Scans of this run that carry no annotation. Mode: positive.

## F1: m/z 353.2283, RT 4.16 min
114.0658:8 125.0605:5 130.0829:5 135.1229:9 143.0826:8 155.0870:4 165.0906:4 173.1131:5 177.1633:5 179.0340:5 183.1241:5 188.1488:5 189.0890:5 195.1469:5 220.1102:6 237.1579:5 260.7744:6 265.9407:4 275.0787:13 282.1244:7 316.2684:5 318.9945:5 327.1674:5 328.9170:5 335.2271:5 351.1768:6 351.2385:8 353.2304:100

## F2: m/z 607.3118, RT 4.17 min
126.0998:10 148.0758:39 149.0785:14 164.1068:13 166.0851:100 167.0916:17 172.0990:10 180.1021:35 231.0478:10 257.1295:13 273.1597:14 274.1644:10 287.1381:18 291.1711:69 292.1785:17 303.1692:37 304.1821:25 305.1465:13 312.1571:10 333.1782:13 355.7303:12 359.1273:12 375.1998:12 395.2793:10 453.1521:15 482.2182:21 506.5258:13 607.3085:65

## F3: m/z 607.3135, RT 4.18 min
79.0223:7 124.0754:9 148.0772:40 164.0703:8 166.0465:8 166.0868:100 167.0925:12 180.1027:26 242.1159:7 252.1211:7 260.1778:7 273.1620:13 286.1432:7 291.1681:71 292.1785:12 303.1648:20 304.1741:11 305.1537:14 357.1523:11 419.2147:7 467.2326:7 480.2037:9 482.2328:13 555.6617:7 558.0121:7 587.2936:9 605.3741:9 607.3074:55

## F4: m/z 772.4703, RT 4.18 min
89.0603:16 93.0689:8 121.0650:22 122.0671:10 133.0866:18 137.0589:8 149.1320:8 165.0950:11 191.1773:9 229.0760:17 284.1305:13 309.1676:9 312.1680:9 343.1709:8 355.2084:8 387.1973:10 395.1745:11 447.2868:11 466.2358:8 487.2943:9 503.7434:9 509.2541:9 562.0496:10 597.3635:8 674.1483:10 709.1491:10 725.7230:8 772.4656:100

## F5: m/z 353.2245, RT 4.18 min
104.0599:9 109.1002:8 142.9518:7 152.1083:8 154.0618:7 157.0983:7 165.0286:10 169.1051:13 171.0117:10 179.0680:11 185.0267:8 192.0673:8 192.1062:22 196.1287:10 216.1489:8 219.0238:10 230.1195:11 279.1651:7 285.1804:8 293.1939:10 301.1873:7 306.8748:7 308.3486:16 324.1431:8 327.9746:7 343.1712:14 344.2587:15 353.2280:100

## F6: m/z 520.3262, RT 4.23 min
84.0821:6 119.0848:7 132.0645:10 159.0432:6 163.0968:5 175.0956:5 183.1146:6 219.8553:6 221.0713:8 221.1917:5 243.1703:6 253.1900:6 255.2049:6 256.1216:5 318.2311:9 355.2643:7 388.2819:7 389.2883:7 464.2838:8 466.2890:5 484.3071:8 484.4673:6 485.3816:10 502.3145:8 503.2934:7 504.1899:7 504.2634:8 520.3262:100

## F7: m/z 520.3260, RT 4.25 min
111.0819:6 115.0611:6 130.0854:5 147.1146:16 177.1214:5 188.1024:6 195.1131:7 211.1490:5 217.1317:7 259.1154:6 301.2150:8 309.2145:7 328.2071:6 343.1641:7 371.2646:6 388.2826:20 390.2949:8 403.4903:7 459.3370:7 464.2964:12 484.2997:10 485.3645:18 486.3799:10 502.3199:7 503.3055:8 503.3881:21 505.3121:7 520.3257:100

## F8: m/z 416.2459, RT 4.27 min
99.0801:11 107.0828:7 132.0112:17 133.0998:13 144.0793:8 149.0961:8 149.1272:8 163.1524:7 168.0910:11 169.0988:9 183.0840:8 186.9176:7 187.0786:14 229.1951:10 230.0913:12 230.1217:81 231.1251:31 252.0906:8 256.1224:10 272.9452:8 302.1366:12 303.1785:8 381.0454:9 383.2995:8 393.9949:8 414.2506:8 414.2991:14 416.2459:100

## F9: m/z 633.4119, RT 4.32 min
193.1212:10 197.1313:6 203.1363:7 209.1331:9 218.1471:14 228.1187:7 246.1313:20 301.1563:7 366.2744:6 368.1688:8 388.2831:100 389.2865:26 395.4859:9 408.2437:13 412.2846:8 424.3068:8 426.2456:7 429.2192:7 447.2708:11 481.2452:15 503.3131:8 532.2335:7 543.3817:9 544.3789:9 616.4028:10 629.8893:17 630.3935:8 633.4155:89

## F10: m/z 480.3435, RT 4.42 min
117.0949:8 133.0781:3 175.1340:6 184.0247:3 186.0422:3 249.1505:5 281.1699:3 287.2007:5 301.1136:3 305.1259:5 332.2266:3 347.1477:3 380.1200:4 407.8811:4 411.2760:4 426.1971:4 429.2994:6 431.2627:4 439.6748:4 451.4959:3 463.1815:4 464.3224:6 466.3327:3 478.2784:4 478.3130:7 478.3396:11 478.5215:3 480.3459:100

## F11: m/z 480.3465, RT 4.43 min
117.0899:3 137.0418:2 137.0584:2 147.1201:2 150.1301:2 184.1191:2 196.1175:2 219.1229:2 233.1889:2 241.1815:2 251.1760:2 272.1528:2 277.1029:2 325.6976:2 369.0469:2 378.7152:2 381.3257:2 397.0426:2 417.6732:2 444.2201:2 446.2895:2 448.0642:2 466.3337:5 467.3312:2 477.3185:2 478.3287:12 478.3784:2 480.3471:100

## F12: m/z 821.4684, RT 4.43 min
147.0818:7 225.0426:8 227.0822:10 265.1455:8 281.1360:10 284.1932:7 287.1164:9 332.7610:8 336.2703:11 377.1941:20 386.0997:9 405.1927:11 415.1729:10 429.1130:8 433.2083:9 444.1117:8 460.3526:8 463.2295:17 463.2638:12 465.2234:8 467.2617:33 563.3156:18 654.2142:8 676.3616:7 788.5192:7 817.3723:8 819.4264:9 821.4689:100

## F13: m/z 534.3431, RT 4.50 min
89.0589:12 125.0956:8 146.0971:10 158.1105:9 159.0795:8 177.1158:12 213.1561:9 219.1232:9 243.1400:10 246.1586:10 255.0993:10 280.1824:8 329.6841:10 361.2617:9 384.8986:9 388.2794:21 395.1138:8 407.2576:8 443.2742:13 459.2386:9 463.2463:16 488.4504:10 517.3198:8 517.3537:10 518.3323:8 521.2830:8 531.3161:13 534.3456:100

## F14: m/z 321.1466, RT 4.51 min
79.0571:7 151.1077:14 155.0866:9 165.0509:14 167.0835:7 175.1105:8 177.0426:7 184.1396:8 185.9737:9 189.1634:10 191.0648:6 195.1741:7 203.0604:8 205.0855:9 207.1069:8 220.1741:8 249.0092:7 260.0156:6 261.2143:6 265.1364:7 285.1486:7 297.0775:10 303.1592:14 309.1393:8 315.1109:6 319.1872:19 319.2209:6 321.1472:100

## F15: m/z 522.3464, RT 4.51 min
84.0413:7 90.0521:7 132.0643:10 133.0673:8 202.1602:7 209.1540:7 223.1532:8 261.1522:7 298.2275:7 301.2058:7 303.2241:8 383.2000:9 390.3001:16 405.2740:9 414.9966:9 426.3065:7 439.2866:14 441.3068:9 451.2847:8 464.2429:10 470.3046:8 499.2238:9 504.3336:80 505.3326:27 506.3232:16 507.3489:10 520.3269:32 522.3447:100

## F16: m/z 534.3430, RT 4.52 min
137.0946:11 159.0813:12 171.1139:12 173.1325:19 211.1477:11 235.1337:12 241.0696:11 275.1096:11 299.1620:14 325.2561:12 342.1516:12 425.2696:15 438.2592:20 442.2983:14 452.9742:12 454.2769:14 466.2993:14 472.2022:11 481.2481:22 482.2747:14 492.2784:12 493.9347:11 517.3362:15 531.3289:11 531.3733:33 532.3208:12 532.3701:20 534.3474:100

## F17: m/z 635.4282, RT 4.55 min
89.0564:8 149.0814:12 177.1113:9 182.1189:10 191.1247:9 201.1417:11 221.1341:15 221.1501:17 237.1407:11 246.1326:15 247.1428:9 263.0579:8 288.1704:10 300.1859:9 301.2057:9 302.1554:13 373.1375:11 373.2893:9 390.3002:100 391.3004:18 461.1363:8 492.3246:13 507.9942:9 545.3906:11 585.3112:10 595.5865:11 633.2744:16 635.4250:48

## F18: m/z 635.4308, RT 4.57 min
133.0861:11 139.1072:9 145.1000:19 159.1144:13 197.1378:13 278.0948:10 301.2148:12 353.2215:9 369.1972:11 372.2896:23 390.3010:39 396.2868:14 425.4164:11 426.2986:10 437.9893:10 469.2517:10 486.3137:16 512.3774:10 519.7872:14 525.4298:15 545.3479:10 545.3994:24 579.0399:12 590.0151:10 604.2861:10 618.4346:14 633.3663:10 635.4224:100

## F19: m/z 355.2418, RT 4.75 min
77.0398:53 91.0554:77 121.0965:71 133.0977:84 147.0815:41 147.1169:73 155.1003:44 159.1203:85 171.1406:38 175.1457:42 187.1494:69 191.1765:81 207.1341:59 227.0770:48 228.1471:42 235.1690:55 255.2136:74 256.2178:53 257.2274:56 261.1812:41 313.2948:44 333.1674:41 333.7490:48 335.2269:45 337.1878:41 337.2539:58 338.1907:63 353.1715:100

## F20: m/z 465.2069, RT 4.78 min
79.0532:48 101.0613:43 123.0659:57 130.0419:39 137.1340:39 146.0601:42 147.1151:57 165.0946:100 173.0933:41 180.0866:57 219.1430:42 246.1632:65 259.0000:39 285.1980:42 293.1941:39 311.1160:36 339.0362:58 347.1893:38 349.1699:67 358.1810:57 371.2825:42 373.2764:49 376.0193:42 379.1861:38 405.2109:84 406.1914:99 431.3224:43 463.3114:39

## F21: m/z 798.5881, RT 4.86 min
327.2671:6 337.2535:4 355.2635:9 356.2695:4 373.2728:21 374.2769:5 391.2831:39 392.2912:14 408.3106:7 413.2666:100 414.2670:8

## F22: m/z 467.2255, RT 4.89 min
93.0686:10 105.0750:6 120.0897:7 130.0792:6 138.0877:7 147.0800:6 147.1152:46 149.1212:6 166.0466:6 169.0866:6 173.1258:6 245.0482:10 267.1602:9 270.1241:6 287.1453:8 338.1761:8 345.1673:6 347.1818:14 365.1267:6 387.1965:16 392.1487:7 407.2106:13 409.1787:10 410.1963:12 418.1325:8 450.3181:6 465.2534:6 467.2264:100

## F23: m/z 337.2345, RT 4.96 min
99.0821:7 121.0994:8 129.0666:7 135.0818:7 146.1062:10 153.0515:6 159.1122:7 165.0913:6 165.1277:6 171.1105:6 185.1345:10 197.1288:7 200.1105:7 214.9792:5 227.1484:6 227.1769:6 231.1420:8 235.1288:6 238.1587:6 275.1649:8 278.2272:7 302.0106:7 304.1483:8 317.1844:11 319.2393:6 320.2292:6 335.1612:6 337.2354:100

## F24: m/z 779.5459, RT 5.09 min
145.1012:6 147.1173:4 199.1470:5 201.1640:4 213.1636:4 215.1795:4 245.1542:3 309.2577:45 310.2598:9 319.2419:3 325.2527:11 337.2514:15 338.2567:3 353.2466:3 355.2632:54 356.2662:13 371.2573:23 372.2624:5 373.2733:61 374.2768:14 389.2687:16 390.2740:5 391.2843:100 392.2874:23

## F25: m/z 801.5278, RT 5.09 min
309.2570:11 337.2529:4 355.2633:14 356.2661:4 371.2584:3 372.2622:3 373.2736:21 374.2781:6 391.2840:30 392.2871:10 408.3096:11 409.3140:3 411.2506:85 412.2544:23 413.2658:100 414.2699:25 431.2752:4 604.3906:4 604.8894:4 605.3957:5 605.9014:4 801.5253:7

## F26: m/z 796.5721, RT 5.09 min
309.2577:15 325.2526:21 326.2560:4 337.2516:4 353.2472:8 355.2634:21 356.2658:5 371.2580:50 372.2616:13 373.2735:27 374.2770:6 389.2691:32 390.2724:9 391.2844:45 392.2876:11 406.2953:50 407.2987:15 408.3109:20 409.2505:4 409.3130:4 411.2510:100 412.2543:17 413.2660:29 445.2262:4 603.3817:5 604.3890:5 604.8895:5 605.3979:4

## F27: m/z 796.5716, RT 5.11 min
309.2581:4 325.2527:17 326.2556:5 353.2478:7 355.2632:5 371.2580:42 372.2610:12 373.2724:9 389.2689:27 390.2704:7 391.2838:11 406.2949:37 407.2987:11 408.3082:5 411.2505:100 412.2543:20 413.2657:13 426.2530:6 426.7566:4 445.2266:3 603.3820:4

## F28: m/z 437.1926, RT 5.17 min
81.0720:5 109.1003:5 121.0405:6 199.0621:6 220.1654:5 243.2034:6 249.0484:5 272.0073:7 287.0697:6 295.1037:6 303.1309:5 304.9836:6 357.1415:6 379.1985:6 381.3155:9 391.1386:13 396.2316:6 407.0287:8 407.7407:5 409.1519:7 414.0821:6 418.2957:5 425.7788:6 430.1299:7 432.1604:5 435.1955:6 435.2725:5 437.1895:100

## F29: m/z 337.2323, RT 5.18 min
81.0688:8 91.0506:7 121.0656:7 126.0191:6 129.0689:7 131.0811:7 159.1135:8 166.0741:5 171.1185:8 183.1166:11 193.0309:8 193.1628:8 199.1476:6 202.0200:8 203.1474:8 221.1986:10 225.1636:7 229.1261:8 247.1281:9 261.1484:8 277.1396:10 286.1269:7 292.1896:6 317.1754:6 335.1758:13 335.2198:9 335.2847:6 337.2372:100

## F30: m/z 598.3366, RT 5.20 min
162.0559:40 163.0591:5 190.0482:25 208.0215:3 208.0590:100 209.0650:21 245.1550:3 254.2005:5 337.2564:3 355.2616:42 356.2678:11 374.2763:4 535.2512:3 562.3250:3 580.3268:6

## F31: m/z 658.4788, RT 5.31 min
91.0560:10 101.0983:10 117.0921:100 119.1132:10 128.0603:9 161.0821:13 175.1062:11 175.1313:55 176.1340:27 220.8764:9 233.1707:25 234.1842:9 246.1244:10 266.1916:12 291.2107:9 291.2283:9 330.2034:10 335.2213:9 351.2538:9 445.3629:11 463.2385:9 465.3355:13 476.2445:12 485.2978:9 515.3885:9 539.2648:10 566.2830:9 598.5587:9

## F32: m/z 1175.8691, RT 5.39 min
339.2687:5 355.2629:8 357.2789:100 358.2820:26 373.2735:9 375.2892:13 376.2938:4 783.5774:16 784.5829:10 785.5929:39 786.5969:18 787.5998:5

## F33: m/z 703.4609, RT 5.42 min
121.0983:4 135.1168:3 147.1162:3 159.1156:4 175.1488:4 207.1387:3 213.1619:4 215.1776:5 217.1999:3 225.1618:3 229.1577:3 241.1583:4 247.1693:3 275.2026:4 319.2395:7 337.2509:25 338.2535:8 339.2656:8 355.2623:53 356.2665:16 357.2777:100 358.2818:14 373.2732:48 374.2771:18 375.2898:9

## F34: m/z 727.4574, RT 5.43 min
133.0681:5 151.0737:5 169.1037:5 225.1686:5 283.2035:4 285.1860:4 320.6828:4 335.2240:5 338.2379:4 339.2521:8 345.1719:4 357.2773:8 358.2787:15 410.3187:6 412.3319:4 413.2657:93 414.2688:28 415.2823:100 416.2826:15 425.2222:4 433.2994:11 434.2969:5 547.2487:4 605.3040:8 607.3005:4 667.2952:13 668.2958:6 725.3477:8

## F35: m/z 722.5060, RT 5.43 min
133.0985:7 149.1329:4 162.1389:4 175.1449:6 225.1618:5 263.2040:4 279.2345:6 283.2065:6 285.1823:7 332.2841:4 335.1650:4 335.2195:4 345.2036:4 355.2585:17 357.2775:100 358.2802:11 375.2910:10 376.2905:5 408.3131:12 410.3241:27 411.3294:6 413.2680:52 414.2657:18 415.2845:16 585.3134:4 643.3362:5 645.3080:12 646.3170:5

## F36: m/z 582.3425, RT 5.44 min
116.0558:5 146.0586:51 147.0602:14 158.1061:6 173.1355:7 174.0540:17 175.0609:5 190.0549:6 192.0654:100 193.0690:9 215.1795:5 286.9514:5 343.1848:5 355.2621:67 356.2619:9 373.2638:9 394.0636:5 403.1996:5 428.7455:6 469.1676:7 502.1363:5 502.2727:6 519.2491:6 521.2726:7 546.3718:8 579.2670:16 580.2951:5 580.4185:5

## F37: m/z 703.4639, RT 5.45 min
123.0818:6 139.0747:6 161.1314:7 163.0367:4 187.1488:4 189.1645:5 195.1356:4 207.1436:5 215.1779:5 241.1547:4 247.1625:4 256.1744:4 259.1661:5 261.1872:5 275.2045:6 286.1880:4 303.2325:4 319.2411:5 337.2455:21 339.2700:10 355.2629:73 356.2611:15 357.2785:100 358.2852:13 371.1662:5 373.2733:69 374.2750:31 375.2951:5

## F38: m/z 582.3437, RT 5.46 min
128.0500:4 146.0599:30 174.0550:15 192.0650:100 193.0669:17 208.0567:4 355.2617:28 356.2706:11 523.2488:4 564.3369:3 579.2786:4

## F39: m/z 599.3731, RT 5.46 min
101.0562:8 146.0585:33 174.0478:11 192.0651:100 193.0709:23 197.1321:8 206.0357:7 208.0567:8 211.1443:7 221.1534:7 224.0575:17 246.9998:7 275.1634:8 313.1569:7 342.3081:8 355.2230:9 355.2620:37 356.2746:22 469.2741:10 480.7351:8 556.0991:8 565.3444:11 582.3336:20 583.3467:16 596.2792:18 596.4073:7 597.2862:18 597.3239:21

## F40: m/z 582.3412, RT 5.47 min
128.0488:4 146.0608:33 147.0606:4 174.0536:22 192.0655:100 193.0670:13 201.1642:3 355.2644:48 356.2630:9 373.2693:4 403.2126:6 461.2587:6 523.2493:4 524.2630:3 546.3229:4 546.3541:4 561.3622:3 562.3679:3 564.3264:4

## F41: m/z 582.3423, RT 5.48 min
128.0486:4 146.0597:37 147.0616:4 174.0553:17 175.0565:3 188.0725:4 192.0656:100 193.0682:14 259.1658:4 355.2627:31 356.2650:8 373.2702:4 521.2686:4 546.3248:4

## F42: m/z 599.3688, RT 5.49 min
131.0868:10 146.0596:35 147.0645:10 174.0550:18 192.0621:100 193.0435:8 194.0693:8 224.0561:15 245.1562:6 312.2125:6 341.1839:7 355.2643:51 356.2689:16 357.1944:11 373.2618:6 385.1424:6 413.2831:7 415.2726:7 438.2529:7 468.6969:7 546.3158:11 582.3518:12 582.5349:7 583.3459:8 592.9921:6 596.2742:16 597.2551:7 597.3515:6

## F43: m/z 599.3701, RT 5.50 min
119.0866:9 133.0873:6 146.0589:23 174.0533:13 182.9522:6 184.0079:5 192.0649:100 193.0690:10 214.0447:8 247.1643:9 265.1733:6 337.2523:5 345.3175:6 355.2647:33 356.1926:7 356.2621:13 357.2820:9 371.1707:6 501.6987:5 525.3120:5 536.2512:7 546.3221:13 547.3007:5 559.2656:5 564.3461:5 582.3425:20 596.2695:11 597.3008:19

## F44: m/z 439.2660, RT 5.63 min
117.0945:44 121.0950:31 135.1151:67 149.1365:34 159.1371:40 175.1497:38 177.1625:91 181.1288:29 185.0265:36 191.1795:31 199.1252:33 202.1669:29 224.2375:33 231.1425:36 265.2776:28 332.1843:29 345.2419:38 352.2651:44 353.2453:41 379.2189:71 383.3303:100 393.1917:29 401.3398:55 404.3129:29 423.3286:40 433.1909:29 436.7438:38 437.2369:70

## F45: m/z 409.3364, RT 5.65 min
102.0964:80 121.1004:62 123.1179:100 130.0849:82 133.0647:69 147.1163:62 149.1306:51 161.1372:49 171.1322:64 175.1247:67 199.1666:71 200.1156:76 220.1165:96 236.1989:60 243.2034:56 258.2451:51 281.2466:69 307.8737:51 309.2534:56 320.2995:64 325.2606:64 346.3125:64 347.3070:67 358.2105:93 371.1584:64 375.2104:62 404.6809:71 407.1755:71

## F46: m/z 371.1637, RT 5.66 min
95.0892:10 114.9254:8 128.0596:7 129.0701:12 130.0871:7 146.1040:7 148.1176:10 157.0987:8 176.1490:8 181.0516:9 245.1304:7 271.2091:9 331.2758:9 336.2648:9 346.2116:8 354.2575:6 355.2594:7 369.1599:8 369.3750:6 371.1611:100

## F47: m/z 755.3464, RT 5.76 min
131.0938:15 145.1013:22 146.1045:21 170.1097:9 199.1444:10 220.2150:11 221.1235:9 247.2045:12 314.1888:10 329.1755:11 380.9603:9 382.2732:10 456.1960:9 490.0281:10 512.3149:11 573.2901:10 633.3320:10 635.2974:16 635.3448:12 674.3409:10 691.3253:10 693.3470:29 695.3309:24 751.3465:11 752.3754:9 753.3701:51 753.4887:10 755.3552:100

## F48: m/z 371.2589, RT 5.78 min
86.0962:7 88.0748:5 93.0738:6 121.0642:5 130.0526:7 145.0954:12 171.0422:7 173.0964:5 175.1118:10 175.1488:9 181.0990:7 195.1413:9 199.1398:6 209.1325:6 217.1574:9 226.2394:6 235.1757:6 253.1018:7 262.8546:6 295.1621:6 335.2312:7 342.1884:6 352.0516:7 353.2243:6 355.2545:6 358.0039:6 367.9300:6 371.2567:100

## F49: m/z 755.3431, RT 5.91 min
157.0938:9 163.1422:6 171.1124:6 173.1354:5 186.1350:6 201.1655:5 211.1559:5 223.1320:8 253.1964:21 254.1945:8 385.1813:6 393.2687:5 413.2135:7 414.1869:6 455.2354:5 635.3007:9 674.3535:13 693.3422:12 694.3590:9 695.3339:26 696.3241:8 727.4424:5 737.1375:5 751.3777:9 751.4353:7 753.3798:25 753.4955:18 755.3461:100

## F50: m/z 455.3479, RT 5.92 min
112.9334:8 116.0683:4 117.0732:10 119.0831:4 121.0993:7 123.1144:6 135.1178:9 137.1353:6 147.0994:5 173.1236:4 178.1589:5 183.1143:4 243.1811:4 246.2313:4 261.1596:5 343.2059:7 366.2606:9 367.2584:6 377.1983:5 386.2280:7 409.0287:8 409.3407:8 418.2166:4 424.0081:7 435.2850:5 437.2928:5 453.2938:100 453.3469:5

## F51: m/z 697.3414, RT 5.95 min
86.0963:12 101.0651:16 134.0682:11 142.0771:11 175.1485:14 184.1286:12 193.0536:11 210.1108:12 213.1720:12 221.1498:18 311.2328:16 373.1799:12 397.2383:16 398.2429:12 452.2685:13 455.2722:17 474.2980:11 554.2053:11 561.1834:12 577.2972:22 634.3249:14 635.3391:29 637.3278:26 638.3179:12 691.9750:17 695.3455:71 695.4047:14 697.3388:100

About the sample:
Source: Homo sapiens
MS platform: maXis impact HD
Preparation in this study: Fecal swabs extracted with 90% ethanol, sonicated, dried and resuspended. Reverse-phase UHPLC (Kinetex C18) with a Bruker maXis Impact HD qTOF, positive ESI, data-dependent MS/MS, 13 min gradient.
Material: stool (fecal swab)
Method: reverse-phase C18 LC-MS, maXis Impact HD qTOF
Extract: 90% ethanol-water
Project: American Gut Phase 1 - Metabolomics
Keywords: human, stool, fecal, metabolome
Accession: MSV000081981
